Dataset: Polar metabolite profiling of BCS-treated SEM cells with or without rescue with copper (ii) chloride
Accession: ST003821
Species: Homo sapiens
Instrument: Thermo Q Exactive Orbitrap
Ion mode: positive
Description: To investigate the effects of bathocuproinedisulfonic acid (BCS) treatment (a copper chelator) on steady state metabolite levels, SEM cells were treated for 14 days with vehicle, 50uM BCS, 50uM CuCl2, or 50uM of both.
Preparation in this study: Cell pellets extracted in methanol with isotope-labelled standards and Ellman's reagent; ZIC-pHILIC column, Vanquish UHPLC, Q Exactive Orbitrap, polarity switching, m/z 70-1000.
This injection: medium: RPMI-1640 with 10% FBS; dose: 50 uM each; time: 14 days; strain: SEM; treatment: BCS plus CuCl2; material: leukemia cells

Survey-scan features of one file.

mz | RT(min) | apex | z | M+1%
616.810 | 18.68 | 1.5e5 | - | -
372.906 | 18.68 | 1.4e5 | - | -
638.793 | 18.68 | 1.4e5 | - | -
822.736 | 18.68 | 1.4e5 | - | -
77.642 | 18.68 | 1.3e5 | - | -
70.754 | 18.68 | 1.2e5 | - | -
169.949 | 18.70 | 4.4e5 | - | -
128.941 | 18.70 | 3.2e5 | - | -
527.886 | 18.70 | 2.8e5 | - | -
711.751 | 18.70 | 2.6e5 | - | -
316.919 | 18.70 | 2.4e5 | - | -
655.327 | 18.70 | 2.3e5 | - | -
870.695 | 18.70 | 2.2e5 | - | -
805.754 | 18.70 | 1.9e5 | - | -
572.819 | 18.70 | 1.9e5 | - | -
152.128 | 18.70 | 1.9e5 | - | -
663.844 | 18.70 | 1.8e5 | - | -
635.317 | 18.70 | 1.7e5 | - | -
318.889 | 18.70 | 1.7e5 | - | -
130.159 | 18.70 | 1.3e5 | - | -
73.065 | 18.70 | 1.2e5 | - | -
168.138 | 18.70 | 1.1e5 | - | -
121.086 | 18.70 | 9.7e4 | - | -
719.299 | 18.73 | 1.8e5 | - | -
106.971 | 18.73 | 1.6e5 | - | -
139.112 | 18.73 | 1.4e5 | - | -
104.992 | 18.73 | 1.1e5 | - | -
141.091 | 18.73 | 1.0e5 | - | -
180.964 | 18.75 | 6.2e5 | - | -
86.060 | 18.75 | 1.3e5 | - | -
250.177 | 18.75 | 1.3e5 | - | -
266.172 | 18.75 | 1.1e5 | - | -
234.149 | 18.75 | 6.8e4 | - | -
175.090 | 18.78 | 1.2e5 | - | -
183.101 | 18.78 | 7.2e4 | - | -
484.894 | 18.80 | 3.2e5 | - | -
269.099 | 18.80 | 1.6e5 | - | -
268.893 | 18.80 | 1.4e5 | - | -
371.314 | 18.80 | 1.1e5 | - | -
212.164 | 18.80 | 7.8e4 | - | -
405.198 | 18.80 | 7.4e4 | - | -
211.169 | 18.80 | 6.0e4 | - | -
226.936 | 18.82 | 1.6e5 | - | -
428.020 | 18.82 | 1.3e5 | - | -
425.286 | 18.82 | 1.1e5 | - | -
434.332 | 18.82 | 8.4e4 | - | -
120.972 | 18.82 | 7.9e4 | - | -
239.128 | 18.82 | 6.8e4 | - | -
186.944 | 18.85 | 2.4e5 | - | -
213.160 | 18.85 | 1.2e5 | - | -
136.112 | 18.85 | 1.2e5 | - | -
125.071 | 18.85 | 8.3e4 | - | -
237.169 | 18.85 | 8.2e4 | - | -
198.124 | 18.85 | 8.2e4 | - | -
116.071 | 18.85 | 7.7e4 | - | -
287.221 | 18.85 | 6.1e4 | - | -
610.179 | 18.85 | 5.7e4 | - | -
147.168 | 18.87 | 2.2e5 | - | -
144.138 | 18.87 | 1.2e5 | - | -
112.087 | 18.87 | 1.2e5 | - | -
202.922 | 18.87 | 1.0e5 | - | -
253.104 | 18.87 | 7.2e4 | - | -
280.162 | 18.87 | 6.0e4 | - | -
111.055 | 18.90 | 9.4e4 | - | -
153.091 | 18.90 | 8.9e4 | - | -
117.070 | 18.90 | 6.9e4 | - | -
169.133 | 18.90 | 5.9e4 | - | -
328.010 | 18.90 | 5.7e4 | - | -
156.102 | 18.90 | 5.0e4 | - | -
199.169 | 18.92 | 2.1e5 | - | -
462.145 | 18.92 | 1.2e5 | - | -
177.054 | 18.92 | 1.2e5 | - | -
393.289 | 18.92 | 9.0e4 | - | -
169.086 | 18.92 | 8.5e4 | - | -
219.174 | 18.92 | 8.3e4 | - | -
223.064 | 18.92 | 8.1e4 | - | -
421.334 | 18.92 | 7.1e4 | - | -
181.122 | 18.92 | 6.7e4 | - | -
327.077 | 18.92 | 6.7e4 | - | -
185.128 | 18.92 | 6.1e4 | - | -
172.170 | 18.92 | 6.0e4 | - | -
399.249 | 18.92 | 5.3e4 | - | -
102.055 | 18.95 | 9.4e4 | - | -
192.138 | 18.95 | 6.6e4 | - | -
87.104 | 18.95 | 5.4e4 | - | -
330.007 | 18.95 | 5.3e4 | - | -
84.911 | 18.97 | 1.2e5 | - | -
150.128 | 18.97 | 9.7e4 | - | -
83.060 | 18.97 | 9.7e4 | - | -
546.804 | 18.97 | 8.4e4 | - | -
175.180 | 18.97 | 7.5e4 | - | -
179.035 | 18.97 | 6.4e4 | - | -
86.909 | 18.97 | 5.7e4 | - | -
188.176 | 18.97 | 5.3e4 | - | -
356.855 | 19.00 | 6.2e5 | - | -
396.846 | 19.00 | 5.1e5 | - | -
462.819 | 19.00 | 3.5e5 | - | -
502.812 | 19.00 | 2.3e5 | - | -
568.781 | 19.00 | 2.2e5 | - | -
268.902 | 19.00 | 1.5e5 | - | -
224.912 | 19.00 | 1.4e5 | - | -
440.837 | 19.00 | 1.3e5 | - | -
674.741 | 19.00 | 1.1e5 | - | -
524.819 | 19.00 | 1.0e5 | - | -
670.800 | 19.00 | 1.0e5 | - | -
312.891 | 19.00 | 9.9e4 | - | -
652.764 | 19.00 | 9.5e4 | - | -
630.780 | 19.00 | 9.4e4 | - | -
608.775 | 19.00 | 8.5e4 | - | -
608.801 | 19.00 | 8.4e4 | - | -
586.819 | 19.00 | 8.3e4 | - | -
292.882 | 19.00 | 7.8e4 | - | -
648.817 | 19.00 | 7.2e4 | - | -
714.762 | 19.00 | 7.1e4 | - | -
330.876 | 19.00 | 6.7e4 | - | -
436.839 | 19.00 | 5.5e4 | - | -
334.873 | 19.02 | 2.2e5 | - | -
418.855 | 19.02 | 1.4e5 | - | -
252.890 | 19.02 | 1.3e5 | - | -
228.909 | 19.02 | 8.0e4 | - | -
502.838 | 19.02 | 7.4e4 | - | -
190.050 | 19.02 | 7.2e4 | - | -
480.855 | 19.02 | 6.9e4 | - | -
186.918 | 19.02 | 6.1e4 | - | -
564.836 | 19.02 | 5.9e4 | - | -
542.857 | 19.02 | 5.7e4 | - | -
136.076 | 19.02 | 5.4e4 | - | -
372.828 | 19.05 | 4.2e5 | - | -
412.821 | 19.05 | 3.1e5 | - | -
478.793 | 19.05 | 2.1e5 | - | -
584.756 | 19.05 | 1.3e5 | - | -
308.855 | 19.05 | 1.0e5 | - | -
494.767 | 19.08 | 2.4e5 | - | -
428.794 | 19.08 | 2.4e5 | - | -
268.863 | 19.08 | 1.7e5 | - | -
350.847 | 19.08 | 1.3e5 | - | -
80.954 | 19.08 | 1.3e5 | - | -
196.938 | 19.08 | 9.9e4 | - | -
328.865 | 19.08 | 6.0e4 | - | -
284.875 | 19.08 | 5.8e4 | - | -
200.894 | 19.10 | 6.6e5 | - | -
322.831 | 19.10 | 5.6e5 | - | -
388.802 | 19.10 | 3.0e5 | - | -
366.820 | 19.10 | 1.5e5 | - | -
444.769 | 19.10 | 1.4e5 | - | -
510.741 | 19.10 | 1.4e5 | - | -
89.060 | 19.10 | 1.0e5 | - | -
450.803 | 19.10 | 7.8e4 | - | -
406.774 | 19.10 | 7.7e4 | - | -
488.759 | 19.10 | 7.4e4 | - | -
390.800 | 19.10 | 6.2e4 | - | -
574.802 | 19.10 | 5.7e4 | - | -
404.776 | 19.13 | 2.3e5 | - | -
526.716 | 19.13 | 1.4e5 | - | -
460.743 | 19.13 | 1.3e5 | - | -
324.829 | 19.13 | 1.1e5 | - | -
156.945 | 19.13 | 1.0e5 | - | -
202.892 | 19.13 | 9.8e4 | - | -
466.777 | 19.13 | 8.6e4 | - | -
566.731 | 19.13 | 8.3e4 | - | -
528.778 | 19.13 | 7.2e4 | - | -
666.687 | 19.13 | 6.5e4 | - | -
590.777 | 19.13 | 6.1e4 | - | -
244.883 | 19.13 | 6.0e4 | - | -
428.820 | 19.13 | 5.7e4 | - | -
462.742 | 19.13 | 5.3e4 | - | -
338.804 | 19.15 | 5.1e5 | - | -
129.138 | 19.15 | 5.0e5 | - | -
284.837 | 19.15 | 2.5e5 | - | -
382.794 | 19.15 | 2.3e5 | - | -
444.794 | 19.15 | 1.0e5 | - | -
542.690 | 19.15 | 9.5e4 | - | -
344.838 | 19.15 | 8.7e4 | - | -
504.734 | 19.15 | 8.6e4 | - | -
766.639 | 19.15 | 8.5e4 | - | -
628.730 | 19.15 | 7.9e4 | - | -
384.792 | 19.15 | 6.6e4 | - | -
728.685 | 19.15 | 5.3e4 | - | -
420.750 | 19.18 | 2.1e5 | - | -
340.802 | 19.18 | 1.3e5 | - | -
476.717 | 19.18 | 1.1e5 | - | -
482.751 | 19.18 | 1.0e5 | - | -
606.752 | 19.18 | 9.3e4 | - | -
422.748 | 19.18 | 8.3e4 | - | -
582.706 | 19.18 | 8.0e4 | - | -
115.095 | 19.18 | 8.0e4 | - | -
245.233 | 19.18 | 7.0e4 | - | -
238.891 | 19.18 | 6.3e4 | - | -
544.753 | 19.20 | 1.1e5 | - | -
558.661 | 19.20 | 1.1e5 | - | -
644.705 | 19.20 | 9.6e4 | - | -
520.708 | 19.20 | 9.4e4 | - | -
143.107 | 19.20 | 9.2e4 | - | -
744.660 | 19.20 | 9.0e4 | - | -
682.657 | 19.20 | 7.7e4 | - | -
212.912 | 19.20 | 7.0e4 | - | -
164.897 | 19.20 | 5.9e4 | - | -
884.568 | 19.20 | 5.6e4 | - | -
260.857 | 19.23 | 2.3e5 | - | -
429.238 | 19.23 | 9.8e4 | - | -
700.631 | 19.23 | 7.2e4 | - | -
262.855 | 19.23 | 5.9e4 | - | -
157.086 | 19.23 | 5.6e4 | - | -
478.715 | 19.23 | 5.6e4 | - | -
746.660 | 19.23 | 5.3e4 | - | -
646.703 | 19.23 | 5.2e4 | - | -
630.677 | 19.23 | 5.1e4 | - | -
360.813 | 19.25 | 1.8e5 | - | -
622.722 | 19.25 | 1.6e5 | - | -
243.980 | 19.25 | 1.6e5 | - | -
198.923 | 19.25 | 7.9e4 | - | -
421.172 | 19.25 | 7.3e4 | - | -
266.151 | 19.25 | 6.9e4 | - | -
136.105 | 19.25 | 6.2e4 | - | -
309.226 | 19.25 | 6.2e4 | - | -
709.929 | 19.25 | 6.0e4 | - | -
820.569 | 19.25 | 5.9e4 | - | -
629.677 | 19.25 | 5.6e4 | - | -
457.270 | 19.25 | 5.6e4 | - | -
302.809 | 19.25 | 5.3e4 | - | -
354.779 | 19.28 | 5.8e5 | - | -
276.831 | 19.28 | 5.4e5 | - | -
398.768 | 19.28 | 2.6e5 | - | -
660.679 | 19.28 | 1.8e5 | - | -
560.723 | 19.28 | 1.7e5 | - | -
460.769 | 19.28 | 1.7e5 | - | -
176.867 | 19.28 | 1.5e5 | - | -
598.680 | 19.28 | 1.4e5 | - | -
662.678 | 19.28 | 1.2e5 | - | -
798.588 | 19.28 | 1.2e5 | - | -
624.720 | 19.28 | 9.0e4 | - | -
160.894 | 19.28 | 7.7e4 | - | -
462.767 | 19.28 | 7.7e4 | - | -
882.570 | 19.28 | 7.7e4 | - | -
600.679 | 19.28 | 7.5e4 | - | -
538.681 | 19.28 | 7.4e4 | - | -
782.613 | 19.28 | 7.2e4 | - | -
500.723 | 19.28 | 6.4e4 | - | -
176.865 | 19.28 | 6.2e4 | - | -
184.073 | 19.28 | 5.7e4 | - | -
720.614 | 19.28 | 5.6e4 | - | -
94.926 | 19.28 | 5.6e4 | - | -
138.919 | 19.30 | 2.6e5 | - | -
356.777 | 19.30 | 2.2e5 | - | -
218.866 | 19.30 | 1.8e5 | - | -
536.683 | 19.30 | 1.3e5 | - | -
400.766 | 19.30 | 1.2e5 | - | -
438.722 | 19.30 | 9.7e4 | - | -
574.635 | 19.30 | 8.9e4 | - | -
282.146 | 19.30 | 6.3e4 | - | -
160.909 | 19.30 | 6.1e4 | - | -
900.543 | 19.30 | 5.8e4 | - | -
232.841 | 19.33 | 6.7e5 | - | -
180.871 | 19.33 | 3.4e5 | - | -
278.829 | 19.33 | 1.7e5 | - | -
498.725 | 19.33 | 1.4e5 | - | -
176.883 | 19.33 | 1.3e5 | - | -
492.691 | 19.33 | 1.2e5 | - | -
176.882 | 19.33 | 1.1e5 | - | -
438.787 | 19.33 | 1.0e5 | - | -
318.782 | 19.33 | 9.1e4 | - | -
552.656 | 19.33 | 8.0e4 | - | -
898.546 | 19.33 | 7.6e4 | - | -
616.649 | 19.33 | 7.2e4 | - | -
680.650 | 19.33 | 6.8e4 | - | -
736.590 | 19.33 | 6.5e4 | - | -
538.745 | 19.33 | 6.1e4 | - | -
836.541 | 19.33 | 6.1e4 | - | -
860.588 | 19.33 | 6.0e4 | - | -
814.562 | 19.33 | 5.7e4 | - | -
508.665 | 19.33 | 5.3e4 | - | -
370.752 | 19.35 | 5.3e5 | - | -
376.786 | 19.35 | 3.9e5 | - | -
414.742 | 19.35 | 3.1e5 | - | -
476.743 | 19.35 | 2.4e5 | - | -
436.724 | 19.35 | 2.3e5 | - | -
372.750 | 19.35 | 2.2e5 | - | -
676.649 | 19.35 | 1.9e5 | - | -
234.840 | 19.35 | 1.9e5 | - | -
576.698 | 19.35 | 1.8e5 | - | -
638.696 | 19.35 | 1.7e5 | - | -
514.699 | 19.35 | 1.5e5 | - | -
378.784 | 19.35 | 1.5e5 | - | -
452.698 | 19.35 | 1.5e5 | - | -
678.647 | 19.35 | 1.3e5 | - | -
760.630 | 19.35 | 1.2e5 | 1 | 37
640.694 | 19.35 | 1.0e5 | - | -
578.696 | 19.35 | 9.1e4 | 1 | 53
228.885 | 19.35 | 8.5e4 | - | -
454.696 | 19.35 | 8.3e4 | - | -
800.587 | 19.35 | 8.2e4 | - | -
688.640 | 19.35 | 6.5e4 | - | -
171.102 | 19.35 | 6.0e4 | - | -
336.810 | 19.35 | 5.5e4 | - | -
590.609 | 19.35 | 5.3e4 | - | -
140.917 | 19.35 | 5.1e4 | - | -
172.919 | 19.38 | 2.3e5 | - | -
304.247 | 19.38 | 1.4e5 | - | -
416.740 | 19.38 | 1.3e5 | - | -
338.830 | 19.38 | 1.2e5 | - | -
698.632 | 19.38 | 1.1e5 | 1 | 42
776.604 | 19.38 | 8.1e4 | - | -
562.721 | 19.38 | 8.0e4 | - | -
100.076 | 19.38 | 7.8e4 | - | -
516.697 | 19.38 | 7.5e4 | - | -
714.607 | 19.38 | 7.5e4 | - | -
636.634 | 19.38 | 7.0e4 | - | -
876.563 | 19.38 | 6.1e4 | - | -
576.633 | 19.38 | 5.6e4 | - | -
277.094 | 19.38 | 5.4e4 | - | -
729.633 | 19.38 | 5.3e4 | - | -
554.651 | 19.38 | 5.2e4 | - | -
121.028 | 19.38 | 5.2e4 | - | -
652.608 | 19.38 | 5.0e4 | - | -
176.869 | 19.40 | 1.4e5 | - | -
254.865 | 19.40 | 1.3e5 | - | -
614.650 | 19.40 | 1.1e5 | - | -
478.741 | 19.40 | 1.1e5 | - | -
778.604 | 19.40 | 7.7e4 | - | -
127.112 | 19.40 | 6.4e4 | - | -
862.586 | 19.40 | 6.1e4 | - | -
780.607 | 19.40 | 5.5e4 | - | -
234.865 | 19.43 | 7.0e4 | - | -
710.072 | 19.46 | 6.9e4 | - | -
494.689 | 19.46 | 6.2e4 | - | -
130.050 | 19.48 | 1.3e5 | - | -
128.107 | 19.51 | 5.4e4 | - | -
194.085 | 19.61 | 6.7e4 | - | -
250.897 | 19.61 | 6.7e4 | - | -
190.199 | 19.63 | 9.5e4 | - | -
404.776 | 19.69 | 9.6e4 | - | -
444.769 | 19.69 | 5.1e4 | - | -
322.831 | 19.71 | 2.1e5 | - | -
328.873 | 19.71 | 6.6e4 | - | -
218.891 | 19.71 | 5.9e4 | - | -
324.829 | 19.71 | 5.4e4 | - | -
266.865 | 19.74 | 2.7e5 | - | -
388.803 | 19.74 | 8.7e4 | - | -
234.923 | 19.74 | 6.2e4 | - | -
161.165 | 19.76 | 1.7e5 | - | -
174.204 | 19.76 | 1.4e5 | - | -
394.845 | 19.76 | 6.5e4 | - | -
193.134 | 19.76 | 6.0e4 | - | -
306.857 | 19.79 | 1.4e5 | - | -
406.850 | 19.79 | 5.3e4 | - | -
372.828 | 19.79 | 5.3e4 | - | -
312.899 | 19.82 | 1.2e5 | - | -
290.918 | 19.82 | 6.7e4 | - | -
250.891 | 19.84 | 1.6e5 | - | -
184.920 | 19.84 | 1.1e5 | - | -
173.117 | 19.84 | 6.0e4 | - | -
400.242 | 19.84 | 5.6e4 | - | -
137.050 | 19.87 | 7.8e4 | - | -
172.116 | 19.87 | 7.0e4 | - | -
182.077 | 19.87 | 5.6e4 | - | -
237.196 | 19.87 | 5.3e4 | - | -
186.124 | 19.87 | 5.2e4 | - | -
161.050 | 19.89 | 2.8e5 | - | -
194.118 | 19.89 | 2.0e5 | - | -
154.044 | 19.89 | 1.8e5 | - | -
270.148 | 19.89 | 1.5e5 | - | -
177.160 | 19.89 | 1.1e5 | - | -
165.088 | 19.89 | 8.1e4 | - | -
202.918 | 19.89 | 6.6e4 | - | -
210.100 | 19.89 | 5.8e4 | - | -
244.190 | 19.92 | 1.5e5 | - | -
101.060 | 19.92 | 1.4e5 | - | -
290.884 | 19.92 | 1.0e5 | - | -
117.091 | 19.92 | 9.9e4 | - | -
168.946 | 19.92 | 7.9e4 | - | -
383.216 | 19.92 | 6.1e4 | - | -
111.117 | 19.92 | 6.0e4 | - | -
185.117 | 19.92 | 5.5e4 | - | -
154.086 | 19.92 | 5.4e4 | - | -
188.129 | 19.92 | 5.3e4 | - | -
157.086 | 19.92 | 5.1e4 | - | -
89.107 | 19.95 | 2.8e5 | - | -
119.040 | 19.95 | 2.7e5 | - | -
164.067 | 19.95 | 1.6e5 | - | -
438.838 | 19.95 | 8.8e4 | - | -
241.154 | 19.95 | 8.1e4 | - | -
168.123 | 19.95 | 7.9e4 | - | -
239.148 | 19.95 | 7.7e4 | - | -
139.018 | 19.95 | 6.6e4 | - | -
172.097 | 19.95 | 6.5e4 | - | -
156.077 | 19.95 | 6.0e4 | - | -
274.910 | 19.95 | 5.7e4 | - | -
315.969 | 19.95 | 5.4e4 | - | -
160.133 | 19.95 | 5.3e4 | - | -
179.060 | 19.95 | 5.2e4 | - | -
137.096 | 19.95 | 5.0e4 | - | -
143.040 | 19.97 | 5.4e5 | - | -
234.077 | 19.97 | 2.6e5 | - | -
123.040 | 19.97 | 2.2e5 | - | -
141.051 | 19.97 | 1.6e5 | - | -
120.024 | 19.97 | 1.6e5 | - | -
709.929 | 19.97 | 5.9e4 | - | -
1060.640 | 28.43 | 1.7e5 | - | -
1062.647 | 28.45 | 6.9e4 | - | -
1061.644 | 28.48 | 1.4e5 | - | -
1043.612 | 28.49 | 7.9e4 | - | -
1044.615 | 28.54 | 7.3e4 | - | -
